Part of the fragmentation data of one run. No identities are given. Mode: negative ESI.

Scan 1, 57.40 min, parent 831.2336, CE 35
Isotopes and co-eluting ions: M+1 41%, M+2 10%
Peak m/z = 379.1374 491.4105 509.1332 542.4491 787.3360 788.3716 799.3525 800.3179 813.6821 814.3320
height = 0.03 0.03 0.09 0.05 1.00 0.81 0.05 0.03 0.06 0.05

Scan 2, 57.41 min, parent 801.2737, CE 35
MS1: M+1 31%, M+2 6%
Peak m/z = 256.9849 413.2029 421.2281 447.1675 465.2974 473.2361 491.2276 492.2966 509.1934 510.1964 525.2872 543.2042 544.2671 671.2271 749.2336 768.4905 783.3157 784.2825
height = 0.11 0.12 0.09 0.13 0.11 0.09 0.52 0.12 1.00 0.27 0.12 0.54 0.17 0.14 0.10 0.12 0.70 0.53

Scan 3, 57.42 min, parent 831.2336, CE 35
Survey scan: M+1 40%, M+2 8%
Peak m/z = 509.4391 542.6248 613.2914 655.2753 787.2842 788.2763 798.3524 799.3976 800.2630 813.4024
height = 0.12 0.03 0.04 0.03 0.96 1.00 0.04 0.18 0.04 0.18

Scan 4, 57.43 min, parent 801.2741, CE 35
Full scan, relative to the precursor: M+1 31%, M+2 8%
Peak m/z = 379.1573 413.3074 421.1470 447.1310 475.3601 491.2790 492.2899 508.2582 509.1971 510.2252 543.1688 544.2434 671.2106 749.2846 757.3214 767.2665 783.2830 784.3890
height = 0.12 0.09 0.17 0.14 0.07 0.43 0.10 0.07 1.00 0.14 0.54 0.13 0.14 0.11 0.07 0.10 0.75 0.34

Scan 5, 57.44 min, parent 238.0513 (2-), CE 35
Peak m/z = 96.9303 159.9447
height = 0.07 1.00

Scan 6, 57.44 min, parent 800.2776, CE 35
Peak m/z = 420.1321 438.1186 446.3990 474.2526 489.5052 490.2233 491.1613 507.4348 508.2114 509.3936 541.0994 542.2842 669.6146 670.5073 748.5931 755.4359 781.3626 782.3163
height = 0.19 0.13 0.25 0.14 0.15 0.52 0.12 0.33 1.00 0.27 0.19 0.73 0.12 0.20 0.15 0.18 0.35 0.96

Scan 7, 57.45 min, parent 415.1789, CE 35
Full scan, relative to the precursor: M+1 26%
Peak m/z = 136.0469 136.9158 206.8643 209.0164 217.2339 221.0712 251.2162 259.0381 261.2570 267.0938 291.1933 295.1408 309.2193 319.1726 327.2295 369.2680 371.1364 397.2831
height = 0.08 1.00 0.04 0.09 0.11 0.09 0.07 0.03 0.17 0.05 0.25 0.05 0.12 0.06 0.03 0.19 0.08 0.19

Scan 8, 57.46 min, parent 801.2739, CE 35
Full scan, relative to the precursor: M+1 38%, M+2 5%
Peak m/z = 379.2477 421.3252 447.1923 457.3286 491.1653 492.2933 508.2353 509.2038 510.2802 525.2060 543.2169 544.3464 671.3284 749.3713 757.4132 767.3876 783.3258 784.3719
height = 0.09 0.17 0.14 0.09 0.60 0.08 0.07 1.00 0.17 0.11 0.58 0.10 0.11 0.09 0.08 0.09 0.70 0.32

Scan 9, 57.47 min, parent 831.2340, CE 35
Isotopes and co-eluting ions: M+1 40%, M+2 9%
Peak m/z = 257.0562 413.3822 489.3342 491.1631 508.2477 509.1007 542.1547 645.3569 655.3527 701.9494 766.0754 787.3118 788.4164 795.4440 799.4080 800.3568 813.2505 814.4115
height = 0.05 0.05 0.07 0.04 0.03 0.13 0.04 0.06 0.03 0.04 0.03 1.00 0.82 0.06 0.39 0.14 0.06 0.05

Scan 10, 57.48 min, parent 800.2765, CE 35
Peak m/z = 420.2708 428.1728 446.2319 456.2661 490.2824 507.1111 508.2203 509.1325 524.1451 541.3051 542.2551 670.3056 748.4356 755.2044 756.3572 766.2243 781.3076 782.2838
height = 0.19 0.09 0.09 0.15 0.58 0.17 1.00 0.17 0.09 0.08 0.38 0.19 0.10 0.09 0.20 0.12 0.32 0.83

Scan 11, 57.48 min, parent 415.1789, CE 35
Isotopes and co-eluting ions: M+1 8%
Peak m/z = 136.0127 136.9873 217.0903 219.2404 221.1604 241.1284 251.2211 257.2221 269.0778 277.2921 291.2527 308.9577 315.1356 353.1440 369.1468 371.3708 379.1184 397.3107
height = 0.07 1.00 0.16 0.10 0.10 0.05 0.09 0.07 0.04 0.06 0.11 0.07 0.05 0.04 0.18 0.12 0.07 0.24

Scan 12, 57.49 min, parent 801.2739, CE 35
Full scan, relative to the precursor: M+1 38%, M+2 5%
Peak m/z = 327.1408 379.1619 413.2278 447.1826 448.2114 491.2725 492.1926 493.3488 509.1815 510.2104 511.3099 543.1961 544.1654 545.3172 672.0956 750.4540 784.3163 785.3904
height = 0.11 0.15 0.13 0.13 0.14 0.36 0.41 0.17 0.88 0.86 0.43 0.32 0.37 0.21 0.15 0.11 1.00 0.58

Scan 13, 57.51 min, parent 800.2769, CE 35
Peak m/z = 394.2792 420.2831 446.3015 456.1962 489.3185 490.1856 507.2776 508.1815 509.2562 524.1390 542.2469 669.4731 670.2969 755.2896 756.3495 766.3124 781.2971 782.3638
height = 0.11 0.17 0.17 0.09 0.09 0.47 0.22 1.00 0.15 0.11 0.31 0.11 0.10 0.14 0.09 0.12 0.22 0.61

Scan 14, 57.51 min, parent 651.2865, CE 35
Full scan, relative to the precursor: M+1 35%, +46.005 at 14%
Peak m/z = 256.9817 275.1999 309.0381 375.3654 417.1588 521.1461 607.2309 632.7954 633.4293
height = 0.31 1.00 0.04 0.44 0.03 0.03 0.08 0.04 0.12

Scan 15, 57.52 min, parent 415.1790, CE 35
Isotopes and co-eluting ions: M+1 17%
Peak m/z = 136.1145 136.9429 217.2275 219.1440 221.1318 251.1472 257.2308 261.2530 269.0923 275.0607 291.2017 308.9558 369.1833 371.2794 379.3356 395.1473 397.2873 409.3184
height = 0.12 1.00 0.10 0.08 0.13 0.12 0.14 0.14 0.05 0.04 0.12 0.06 0.07 0.13 0.04 0.04 0.15 0.05

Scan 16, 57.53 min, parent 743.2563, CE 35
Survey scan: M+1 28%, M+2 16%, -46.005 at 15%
Peak m/z = 309.0775 311.0561 355.1785 407.1755 445.2278 451.2558 567.2888 595.2731 613.3599 625.3339 665.4543 681.2680 683.3578 699.3478 707.2493 709.4583 720.7927 725.3192
height = 0.07 0.08 0.04 0.09 0.04 0.05 0.17 0.05 0.10 0.06 0.13 0.08 0.07 0.30 0.14 0.06 0.07 1.00

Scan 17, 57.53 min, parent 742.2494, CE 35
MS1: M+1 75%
Peak m/z = 256.9935 276.2958 309.0271 310.2603 564.7488 566.1818 568.2985 624.3834 642.4602 662.2731 680.3917 682.2041 698.2238 706.3884 714.2192 719.9726 723.5729 724.3921
height = 0.10 0.09 0.13 0.09 0.08 0.56 0.14 0.09 0.09 0.08 0.08 0.15 0.42 0.33 0.09 0.07 0.17 1.00

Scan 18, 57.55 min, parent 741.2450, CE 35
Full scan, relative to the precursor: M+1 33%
Peak m/z = 257.0264 275.2292 309.1408 413.2490 465.2551 565.2496 581.3506 583.2170 617.3063 623.3491 661.2905 679.1536 693.3527 697.2073 705.2832 711.3727 722.6058 723.2863
height = 0.06 0.26 0.32 0.11 0.18 0.79 0.09 0.06 0.05 0.06 0.07 0.16 0.18 0.46 0.20 0.11 0.09 1.00

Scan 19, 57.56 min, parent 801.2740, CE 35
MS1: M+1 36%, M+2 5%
Peak m/z = 257.1373 421.2040 447.3589 458.1448 491.1576 492.2160 493.2667 509.2294 510.2487 511.3102 543.2405 544.2224 545.3290 672.3364 750.3198 768.3553 784.2643 785.3942
height = 0.12 0.19 0.15 0.11 0.48 0.56 0.15 0.98 1.00 0.29 0.18 0.24 0.18 0.11 0.11 0.18 0.61 0.29

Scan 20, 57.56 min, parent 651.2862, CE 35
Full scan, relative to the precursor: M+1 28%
Peak m/z = 213.0809 257.0461 275.0549 309.2592 375.3327 376.3288 521.3939 607.2436 633.4485
height = 0.09 0.25 1.00 0.05 0.37 0.03 0.06 0.10 0.07

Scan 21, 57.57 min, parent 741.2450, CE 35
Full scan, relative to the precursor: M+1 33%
Peak m/z = 275.1294 276.1160 309.1917 310.2013 414.3811 466.2452 565.2615 566.3171 582.3393 638.5289 662.3630 680.4014 682.2961 694.3391 698.2373 706.3072 712.3176 724.3358
height = 0.09 0.06 0.24 0.07 0.06 0.07 0.12 0.48 0.09 0.09 0.08 0.09 0.06 0.15 0.19 0.12 0.25 1.00

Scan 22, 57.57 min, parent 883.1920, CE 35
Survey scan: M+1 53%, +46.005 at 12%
Peak m/z = 355.2718 361.0527 479.3516 599.5002 605.6716 616.3463 630.0392 653.1461 721.0913 767.0521 797.0482 799.3863 839.3431 847.1906 864.2005 864.9697 867.4286 868.5590
height = 0.12 0.31 0.15 0.14 0.23 0.27 0.35 0.21 0.12 0.12 0.16 0.19 1.00 0.24 0.16 0.53 0.42 0.13

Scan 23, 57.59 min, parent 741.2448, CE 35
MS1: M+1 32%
Peak m/z = 257.0413 275.1178 307.1895 309.2048 431.2368 465.2361 564.4702 565.3353 581.2465 583.1440 597.4173 661.3781 679.2727 693.3362 697.1570 705.2723 711.3423 723.2891
height = 0.05 0.14 0.05 0.23 0.05 0.08 0.07 0.62 0.07 0.08 0.05 0.07 0.07 0.10 0.34 0.18 0.15 1.00

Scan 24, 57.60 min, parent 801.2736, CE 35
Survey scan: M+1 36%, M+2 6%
Peak m/z = 257.1178 421.2414 422.2356 447.2159 448.2368 491.2488 492.2087 493.2701 509.2401 510.2331 511.2328 543.2076 544.2303 545.2498 750.4317 768.3630 784.2877 785.3691
height = 0.12 0.15 0.13 0.17 0.11 0.41 0.52 0.15 0.94 1.00 0.24 0.21 0.27 0.10 0.14 0.14 0.63 0.29

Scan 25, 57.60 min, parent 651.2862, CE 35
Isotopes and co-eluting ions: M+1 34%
Peak m/z = 213.0900 257.0651 274.0617 275.1237 375.2191 521.3608 607.2769 632.6651 633.4736
height = 0.09 0.17 0.05 1.00 0.39 0.06 0.11 0.04 0.06

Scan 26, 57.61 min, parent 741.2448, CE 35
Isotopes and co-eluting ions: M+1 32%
Peak m/z = 309.2188 310.1944 432.4353 522.2823 565.2443 566.2056 568.4459 638.2692 650.3286 680.2993 682.1206 687.2442 694.5574 698.2394 706.2192 708.2775 712.1221 724.2043
height = 0.15 0.05 0.04 0.04 0.07 0.45 0.06 0.06 0.04 0.12 0.08 0.04 0.10 0.18 0.19 0.06 0.19 1.00

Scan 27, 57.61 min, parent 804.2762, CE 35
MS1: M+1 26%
Peak m/z = 421.2823 423.3298 447.2885 457.2288 475.2388 491.2190 492.1992 493.1823 509.2343 510.2955 511.2378 512.2252 544.2590 545.2410 751.2925 769.3073 785.2775 786.3399
height = 0.12 0.12 0.13 0.13 0.14 0.41 0.21 0.59 0.91 0.70 1.00 0.20 0.16 0.33 0.15 0.18 0.78 0.29

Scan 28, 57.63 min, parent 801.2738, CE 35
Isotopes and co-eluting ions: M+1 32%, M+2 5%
Peak m/z = 379.2616 387.1014 421.2248 446.4590 447.3239 457.1849 465.2974 490.2928 491.2358 508.3752 509.1960 525.3194 543.2695 671.2481 749.2361 767.4483 782.4656 783.3416
height = 0.06 0.07 0.14 0.07 0.12 0.09 0.07 0.14 0.45 0.34 1.00 0.07 0.22 0.07 0.11 0.11 0.08 0.36

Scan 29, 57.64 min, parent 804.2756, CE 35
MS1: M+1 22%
Peak m/z = 327.1900 423.2351 447.1561 475.3524 491.1670 492.1979 493.1868 509.2356 510.2743 511.2234 512.2741 544.1245 545.2383 673.3747 751.3845 769.4501 785.3035 786.3734
height = 0.15 0.11 0.11 0.15 0.42 0.34 0.48 0.98 0.73 1.00 0.21 0.13 0.35 0.12 0.12 0.16 0.72 0.29

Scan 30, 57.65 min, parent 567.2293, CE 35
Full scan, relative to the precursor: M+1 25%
Peak m/z = 180.9181 213.1491 257.1327 262.9414 275.1845 291.1938 307.0574 309.1059 369.2774 395.2929 437.2534 447.2400 471.3561 489.4356 505.3408 523.3273 533.3161 549.3217
height = 0.17 0.10 0.41 0.06 1.00 0.30 0.08 0.20 0.07 0.04 0.12 0.05 0.07 0.17 0.06 0.22 0.16 0.26

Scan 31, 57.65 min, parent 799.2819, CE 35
Peak m/z = 378.4429 419.1683 445.2416 455.2579 488.2080 489.2056 506.5398 507.3376 508.2855 509.1385 523.3350 540.7166 541.3811 669.3675 754.1545 755.3510 765.2835 781.2901
height = 0.07 0.10 0.15 0.13 0.10 0.45 0.18 1.00 0.08 0.12 0.08 0.10 0.16 0.11 0.12 0.20 0.10 0.56

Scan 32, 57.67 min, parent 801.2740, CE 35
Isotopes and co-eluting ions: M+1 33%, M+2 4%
Peak m/z = 257.1875 379.1849 413.3197 421.2515 447.1921 457.2505 475.2457 490.3002 491.2168 508.1757 509.1820 542.5645 543.3069 671.2405 749.3545 767.1747 782.3622 783.3015
height = 0.07 0.11 0.06 0.20 0.12 0.12 0.11 0.20 0.48 0.31 1.00 0.08 0.25 0.08 0.06 0.14 0.08 0.38

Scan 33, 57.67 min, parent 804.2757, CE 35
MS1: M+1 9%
Peak m/z = 379.2177 381.2401 421.1697 423.2591 447.3790 449.3200 475.3177 491.2095 492.2269 493.1885 509.2081 510.2154 511.2257 512.2901 545.2914 769.3377 785.3530 786.4031
height = 0.12 0.12 0.11 0.14 0.12 0.11 0.12 0.33 0.27 0.46 0.75 0.58 1.00 0.15 0.35 0.14 0.62 0.16

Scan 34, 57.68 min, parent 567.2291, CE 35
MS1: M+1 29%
Peak m/z = 181.0351 213.1345 257.0725 275.2013 291.2668 309.1517 351.2737 368.9069 419.2827 427.3633 437.2926 461.3389 471.2972 489.2383 523.3450 531.3064 533.3914 549.2209
height = 0.14 0.07 0.43 1.00 0.36 0.27 0.04 0.03 0.04 0.04 0.10 0.03 0.04 0.22 0.16 0.04 0.20 0.29

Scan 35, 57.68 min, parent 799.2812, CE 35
Peak m/z = 419.2453 427.3055 445.3138 455.2440 463.1870 489.2462 506.1861 507.3205 509.1989 541.2815 545.3883 669.4102 670.3100 703.4570 747.3929 755.3715 780.5800 781.2678
height = 0.09 0.06 0.17 0.10 0.07 0.44 0.09 1.00 0.08 0.22 0.08 0.09 0.07 0.07 0.10 0.16 0.08 0.38

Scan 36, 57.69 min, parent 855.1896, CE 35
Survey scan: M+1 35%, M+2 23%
Peak m/z = 311.1436 544.4617 545.2580 551.2361 562.1780 563.1391 597.2422 680.1171 708.0444 724.2614 725.2921 748.1256 792.3303 793.3978 810.2154 819.3691 836.2975 837.3162
height = 0.18 0.11 0.42 0.09 0.15 0.42 0.07 0.08 0.06 0.15 0.06 0.05 0.11 0.09 0.11 0.08 0.32 1.00

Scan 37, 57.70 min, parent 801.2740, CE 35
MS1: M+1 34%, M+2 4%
Peak m/z = 257.1561 291.1533 379.2900 387.2327 421.2840 447.2757 457.3112 475.2651 490.1267 491.2487 508.2546 509.2847 543.2880 671.2690 749.4232 767.4485 782.3899 783.2998
height = 0.05 0.07 0.11 0.05 0.12 0.15 0.10 0.06 0.12 0.49 0.25 1.00 0.19 0.06 0.09 0.11 0.06 0.35

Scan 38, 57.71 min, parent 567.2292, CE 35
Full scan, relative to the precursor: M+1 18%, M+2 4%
Peak m/z = 181.0814 213.0905 257.1745 275.1216 291.1720 309.1437 321.2866 355.1779 369.3527 403.4980 437.2752 445.3024 471.3091 489.4561 515.3353 523.3032 533.4044 549.2084
height = 0.14 0.14 0.51 1.00 0.35 0.33 0.04 0.04 0.08 0.04 0.10 0.09 0.06 0.17 0.06 0.15 0.08 0.27

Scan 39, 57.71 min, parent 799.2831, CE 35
Peak m/z = 325.2344 377.3758 419.4044 420.2706 445.2933 455.2850 471.2477 488.5484 489.3135 507.1218 509.1981 523.4693 541.2116 669.2975 703.4393 755.5712 765.3298 781.2604
height = 0.06 0.06 0.08 0.07 0.13 0.09 0.07 0.15 0.50 1.00 0.10 0.05 0.19 0.13 0.05 0.13 0.10 0.58

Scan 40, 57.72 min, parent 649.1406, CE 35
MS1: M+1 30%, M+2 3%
Peak m/z = 256.0405 257.1175 275.0699 308.9730 317.9435 373.4030 457.2163 473.3625 492.1053 572.3378 573.0464 584.5807 602.5237 605.1180 611.3561 631.3898 632.5562 634.2697
height = 0.05 0.08 1.00 0.06 0.07 0.41 0.05 0.04 0.04 0.04 0.03 0.04 0.05 0.50 0.03 0.04 0.04 0.03

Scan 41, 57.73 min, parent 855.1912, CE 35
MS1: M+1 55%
Peak m/z = 310.9789 543.9866 545.2313 562.1830 563.1829 603.1827 662.1725 680.2275 724.0640 725.1656 748.3430 792.2324 793.3257 810.3470 819.1086 821.3926 836.2984 837.3603
height = 0.24 0.17 0.46 0.16 0.45 0.10 0.09 0.13 0.14 0.12 0.10 0.14 0.09 0.23 0.11 0.13 0.31 1.00

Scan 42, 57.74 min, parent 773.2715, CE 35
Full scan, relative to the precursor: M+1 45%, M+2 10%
Peak m/z = 309.1740 511.2289 512.1264 545.2672 547.2123 565.2024 587.1483 596.7576 597.3703 673.2347 711.2318 725.4910 729.1647 736.7383 737.4926 741.2652 754.6130 755.2578
height = 0.08 0.04 0.05 0.06 0.05 0.19 0.08 0.26 1.00 0.06 0.10 0.12 0.07 0.10 0.48 0.05 0.10 0.52

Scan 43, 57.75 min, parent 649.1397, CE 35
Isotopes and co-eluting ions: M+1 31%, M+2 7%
Peak m/z = 213.0687 256.2230 257.2112 273.9497 275.0528 373.2642 457.3208 499.2632 513.4713 519.4022 569.4297 602.5900 603.5742 604.9590 605.6431 616.5654 630.3030 631.4128
height = 0.12 0.04 0.21 0.21 1.00 0.68 0.07 0.04 0.06 0.06 0.03 0.09 0.06 0.38 0.24 0.03 0.04 0.14

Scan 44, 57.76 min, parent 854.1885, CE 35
Peak m/z = 311.0439 511.1382 544.0945 545.2081 562.2443 563.2309 596.4984 597.2536 680.2754 724.3028 792.2454 793.1816 803.4014 810.3116 811.2575 821.2482 836.2249 837.2286
height = 0.20 0.10 0.19 0.51 0.13 0.58 0.10 0.10 0.08 0.15 0.18 0.09 0.09 0.18 0.12 0.13 0.35 1.00

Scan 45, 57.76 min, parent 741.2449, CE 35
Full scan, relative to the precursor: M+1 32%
Peak m/z = 275.2460 311.1721 363.1672 405.3737 407.2043 451.2379 565.4584 566.5025 567.3565 653.3344 681.4039 683.4954 697.4354 699.3331 707.2542 713.1628 724.8063 725.4321
height = 0.11 0.06 0.05 0.05 0.21 0.11 0.12 0.18 0.92 0.11 0.08 0.07 0.08 0.20 0.23 0.10 0.08 1.00

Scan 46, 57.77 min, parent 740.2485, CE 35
Peak m/z = 274.2411 308.1571 468.1445 564.2377 582.3037 622.5005 632.1038 636.0562 678.5750 692.1005 694.4782 696.1651 704.3185 710.0196 722.2711
height = 0.03 0.11 0.04 1.00 0.05 0.05 0.04 0.03 0.04 0.04 0.04 0.16 0.12 0.05 0.41

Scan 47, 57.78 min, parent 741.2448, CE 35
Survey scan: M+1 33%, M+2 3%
Peak m/z = 275.2303 309.1428 311.1434 407.2383 451.2907 485.2214 545.4146 549.2744 565.3047 566.3179 567.3202 681.4448 697.2186 699.2289 707.4059 713.3033 724.0589 725.3469
height = 0.11 0.12 0.09 0.19 0.22 0.07 0.09 0.06 0.18 0.33 1.00 0.11 0.08 0.37 0.23 0.06 0.07 0.85

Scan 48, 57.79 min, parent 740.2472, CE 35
Peak m/z = 308.2980 431.4525 564.3387 631.4435 636.4675 678.5755 692.3676 694.6918 696.2299 704.4489 722.2889
height = 0.10 0.06 1.00 0.04 0.03 0.04 0.03 0.06 0.06 0.14 0.37

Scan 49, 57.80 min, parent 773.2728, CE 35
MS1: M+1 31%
Peak m/z = 271.1218 275.1715 309.1997 511.3913 512.3207 513.1974 547.2534 565.5297 587.2256 597.2255 605.2963 711.3100 713.3711 729.2194 737.4018 740.9446 755.4006 758.8172
height = 0.09 0.10 0.10 0.11 0.17 0.09 0.15 0.17 0.51 1.00 0.23 0.10 0.15 0.14 0.31 0.15 0.72 0.11

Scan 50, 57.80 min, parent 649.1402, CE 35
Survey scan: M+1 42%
Peak m/z = 273.9790 275.1689 341.1386 372.1347 373.2275 473.1568 519.3625 554.3483 568.0760 585.2753 603.3339 605.2393 613.0676 625.7363 627.2250
height = 0.07 0.49 0.03 0.03 0.32 0.04 0.04 0.09 0.05 0.03 0.13 1.00 0.03 0.05 0.11

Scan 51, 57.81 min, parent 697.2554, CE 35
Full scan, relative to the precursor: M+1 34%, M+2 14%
Peak m/z = 387.3571 439.3268 511.4808 521.2874 567.2827 579.4105 581.5101 593.2476 597.3620 601.4636 617.4479 635.3144 636.8301 637.6360 649.5363 653.4047 661.2786 679.2056
height = 0.06 0.07 0.06 0.29 0.09 0.38 0.07 0.05 1.00 0.06 0.07 0.08 0.12 0.10 0.10 0.12 0.26 0.82

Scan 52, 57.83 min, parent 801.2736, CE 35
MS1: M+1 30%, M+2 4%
Peak m/z = 257.1972 379.1354 421.3055 447.1871 457.1846 465.3505 475.2289 491.1741 492.1801 509.1676 510.2227 525.1800 543.2151 544.3901 671.3220 767.3754 783.2817 784.3603
height = 0.06 0.09 0.13 0.12 0.07 0.06 0.06 0.47 0.11 1.00 0.23 0.06 0.17 0.05 0.06 0.11 0.28 0.18

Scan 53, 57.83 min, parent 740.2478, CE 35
Peak m/z = 274.2505 308.1786 564.2856 631.9108 678.1728 696.3747 704.1708 722.2473
height = 0.05 0.07 1.00 0.05 0.10 0.06 0.06 0.39

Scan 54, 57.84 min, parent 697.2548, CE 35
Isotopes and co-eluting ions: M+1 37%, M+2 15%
Peak m/z = 439.2380 487.2701 511.5974 521.2592 549.3095 561.2746 567.2697 579.3184 581.4015 593.3326 597.3836 617.1730 635.4016 637.0669 649.2474 653.2843 661.3051 679.3631
height = 0.11 0.08 0.08 0.43 0.07 0.11 0.11 0.18 0.06 0.05 1.00 0.06 0.07 0.19 0.08 0.15 0.15 0.85

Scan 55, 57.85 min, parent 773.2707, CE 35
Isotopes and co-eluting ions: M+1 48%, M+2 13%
Peak m/z = 309.2089 511.2508 512.3322 513.3823 545.2988 547.4023 564.8972 567.1077 587.2480 597.2656 605.1677 673.2244 713.4750 725.2596 737.3931 741.1021 754.7664 755.3720
height = 0.20 0.28 0.16 0.17 0.14 0.16 0.21 0.14 0.87 1.00 0.35 0.13 0.25 0.16 0.62 0.28 0.40 0.89

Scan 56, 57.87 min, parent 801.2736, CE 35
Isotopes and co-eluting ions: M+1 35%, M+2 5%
Peak m/z = 257.0932 379.2535 421.1829 429.1978 447.2158 457.1852 465.1398 473.2930 475.2902 491.1371 492.3000 509.1428 510.2120 543.2186 671.4101 767.3587 783.3134 784.3755
height = 0.06 0.06 0.14 0.05 0.09 0.06 0.05 0.05 0.06 0.42 0.06 1.00 0.19 0.23 0.05 0.06 0.29 0.10

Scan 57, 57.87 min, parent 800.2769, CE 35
Peak m/z = 378.1653 379.0973 420.2083 428.1993 446.2344 456.1995 472.2044 474.1671 489.4192 490.2367 508.0888 509.2493 524.2568 542.2144 748.4096 766.4235 781.2682 782.2811
height = 0.05 0.07 0.09 0.05 0.12 0.08 0.07 0.06 0.08 0.40 1.00 0.06 0.06 0.24 0.07 0.08 0.08 0.34

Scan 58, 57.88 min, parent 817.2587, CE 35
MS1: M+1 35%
Peak m/z = 447.0757 490.1979 491.2635 508.3665 509.2867 540.5926 543.3783 755.5773 765.4567 773.2572 782.7783 783.5118 798.2083 799.3625
height = 0.07 0.03 0.20 0.10 0.40 0.04 0.07 0.03 0.05 0.08 0.06 0.04 0.15 1.00

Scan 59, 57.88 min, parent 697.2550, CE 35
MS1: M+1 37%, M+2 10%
Peak m/z = 439.3885 477.4386 521.2568 549.2857 551.1459 567.3744 579.2747 581.4545 583.5695 597.3526 617.4046 635.4064 637.2526 649.3684 653.4094 661.3804 668.7668 679.2229
height = 0.30 0.05 0.27 0.07 0.05 0.08 0.28 0.07 0.06 1.00 0.18 0.14 0.20 0.14 0.08 0.20 0.05 0.79

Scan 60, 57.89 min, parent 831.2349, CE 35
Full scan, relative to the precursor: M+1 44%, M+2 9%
Peak m/z = 347.2712 395.0972 491.1996 508.3041 509.2988 545.5172 654.8626 657.3237 701.3864 755.3753 781.4810 786.4951 787.3591 795.4460 798.3508 799.4257 812.3865 813.3393
height = 0.07 0.11 0.21 0.12 0.26 0.08 0.07 0.07 0.12 0.22 0.09 0.26 0.78 0.12 0.25 1.00 0.21 0.39

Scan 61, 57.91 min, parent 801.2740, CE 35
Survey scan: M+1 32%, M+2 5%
Peak m/z = 257.1313 379.2341 421.1507 447.2852 473.1927 475.1993 491.2065 492.2727 508.3728 509.2758 510.2479 543.2075 544.2090 749.3977 767.2565 768.4677 783.2929 784.3062
height = 0.09 0.09 0.12 0.09 0.06 0.07 0.45 0.13 0.07 1.00 0.21 0.27 0.09 0.06 0.13 0.06 0.33 0.20

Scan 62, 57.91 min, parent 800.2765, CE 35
Peak m/z = 257.0865 420.2673 427.9824 446.2985 456.3510 464.2086 474.2681 489.1920 490.1794 507.3055 508.2244 509.3075 542.3987 748.2768 755.4943 766.3427 781.3152 782.2809
height = 0.06 0.08 0.07 0.14 0.10 0.07 0.08 0.12 0.50 0.15 1.00 0.11 0.16 0.10 0.09 0.11 0.11 0.40

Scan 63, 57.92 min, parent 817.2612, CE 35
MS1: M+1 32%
Peak m/z = 327.0818 421.1602 457.2767 465.1393 475.3912 490.3440 491.3619 508.2225 509.2567 541.1784 543.2090 687.3002 755.4330 765.5416 773.3906 781.2770 798.4533 799.3676
height = 0.05 0.10 0.09 0.06 0.04 0.09 0.20 0.13 0.50 0.03 0.14 0.07 0.04 0.08 0.14 0.09 0.39 1.00

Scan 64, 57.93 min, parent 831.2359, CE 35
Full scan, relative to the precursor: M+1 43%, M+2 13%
Peak m/z = 413.4062 431.1177 475.2204 491.2119 508.3989 509.3311 541.4511 543.1726 701.5779 711.4174 737.5255 755.6220 781.4288 787.1133 798.4157 799.4921 812.6733 813.3749
height = 0.07 0.07 0.12 0.39 0.16 0.37 0.08 0.08 0.09 0.09 0.08 0.09 0.08 1.00 0.34 0.70 0.15 0.42

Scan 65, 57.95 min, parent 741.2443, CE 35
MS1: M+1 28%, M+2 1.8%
Peak m/z = 275.1842 291.1618 309.2596 310.1555 432.2828 450.1970 466.2582 521.3919 522.3352 565.3846 566.2824 680.1491 682.2379 698.3345 706.3443 708.2860 712.3082 724.1444
height = 0.07 0.06 0.23 0.09 0.06 0.12 0.13 0.05 0.10 0.29 0.90 0.14 0.06 0.33 0.38 0.09 0.10 1.00

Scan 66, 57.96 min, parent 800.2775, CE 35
Peak m/z = 256.2734 419.9989 446.1766 464.2430 474.2999 475.2943 489.3040 490.3221 507.1367 508.1974 509.2086 542.3298 748.3192 755.3828 764.3681 766.5473 781.3381 782.4394
height = 0.07 0.10 0.11 0.09 0.08 0.08 0.06 0.33 0.26 1.00 0.10 0.26 0.07 0.19 0.07 0.08 0.25 0.32

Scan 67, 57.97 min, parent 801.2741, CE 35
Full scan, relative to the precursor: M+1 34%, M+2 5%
Peak m/z = 257.0806 421.2932 447.2283 448.2670 491.2057 492.2607 493.2946 508.3815 509.2290 510.2941 511.3436 543.2487 544.1742 750.3527 768.5298 769.4698 784.2568 785.3950
height = 0.13 0.15 0.15 0.14 0.47 0.43 0.21 0.16 1.00 0.92 0.43 0.19 0.18 0.14 0.14 0.11 0.70 0.41

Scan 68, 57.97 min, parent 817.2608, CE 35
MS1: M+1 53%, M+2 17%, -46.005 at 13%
Peak m/z = 307.1740 379.1983 381.2966 399.3889 419.9443 421.1917 447.2310 491.1694 508.3820 509.3380 523.3494 541.2861 543.2798 687.2780 773.3573 783.2916 798.2433 799.3617
height = 0.04 0.04 0.05 0.04 0.04 0.05 0.05 0.18 0.12 0.35 0.04 0.05 0.06 0.08 0.18 0.09 0.21 1.00

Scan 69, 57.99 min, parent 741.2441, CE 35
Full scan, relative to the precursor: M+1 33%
Peak m/z = 274.9820 308.2845 309.1987 431.3162 465.2543 521.4105 565.2737 579.3322 623.2873 641.2210 661.2704 679.2854 681.2553 693.4902 697.1863 705.2830 711.3967 723.1919
height = 0.07 0.04 0.36 0.11 0.08 0.14 0.51 0.04 0.07 0.09 0.06 0.10 0.05 0.05 0.28 0.26 0.16 1.00

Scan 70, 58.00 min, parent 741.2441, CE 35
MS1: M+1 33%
Peak m/z = 309.1552 310.2514 406.3364 432.2261 450.2746 522.3294 565.6540 566.2973 624.1884 642.5560 662.3937 680.3011 694.4586 698.1863 706.2702 708.4758 712.1368 724.2933
height = 0.28 0.17 0.12 0.10 0.16 0.14 0.14 0.30 0.06 0.07 0.07 0.08 0.06 0.25 0.27 0.08 0.15 1.00

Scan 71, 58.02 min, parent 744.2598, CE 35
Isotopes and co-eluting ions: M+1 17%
Peak m/z = 321.1309 329.1083 373.3127 374.3942 407.1985 408.2255 433.2098 434.3153 451.2151 452.1949 485.2004 681.9925 699.5789 700.4408 708.3782 709.3821 710.3802 726.1630
height = 0.16 0.14 0.22 0.26 0.48 0.31 0.22 0.19 0.85 0.54 0.24 0.15 0.14 0.72 0.14 0.18 0.48 1.00

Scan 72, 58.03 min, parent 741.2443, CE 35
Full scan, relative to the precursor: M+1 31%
Peak m/z = 275.0793 309.0779 431.2631 465.3080 521.2048 565.2063 623.2879 641.4122 679.4319 681.1466 693.2874 696.5182 697.2725 705.3716 710.8095 711.4576 722.7625 723.3897
height = 0.13 0.72 0.22 0.14 0.24 0.44 0.12 0.19 0.19 0.09 0.11 0.08 0.32 0.39 0.08 0.21 0.33 1.00

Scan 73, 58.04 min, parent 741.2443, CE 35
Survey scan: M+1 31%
Peak m/z = 309.0734 310.1469 431.3099 432.2335 450.2350 465.2670 565.1600 566.2235 641.3413 642.3377 697.3305 698.2830 705.3136 706.4114 708.3464 711.1478 723.2629 724.3524
height = 0.62 0.15 0.13 0.20 0.23 0.21 0.22 0.16 0.16 0.15 0.15 0.25 0.21 0.30 0.13 0.16 1.00 0.86

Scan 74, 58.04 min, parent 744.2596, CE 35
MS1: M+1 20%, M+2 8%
Peak m/z = 291.2630 321.1968 363.1796 373.2556 407.3133 408.3032 417.2590 433.2371 451.1721 452.2543 485.2521 486.1024 699.5406 700.3597 709.1854 710.2454 725.3407 726.3018
height = 0.15 0.24 0.12 0.25 0.60 0.17 0.12 0.28 1.00 0.36 0.32 0.13 0.16 0.56 0.47 0.33 0.56 0.58

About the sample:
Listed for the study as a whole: Petroselinum crispum, blank sample
Mass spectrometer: LTQ-FT (Thermo Fisher Scientific)
This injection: organism: Petroselinum crispum; cultivar: Paramount; tissue: root
Project: LC-MS analysis of parsley
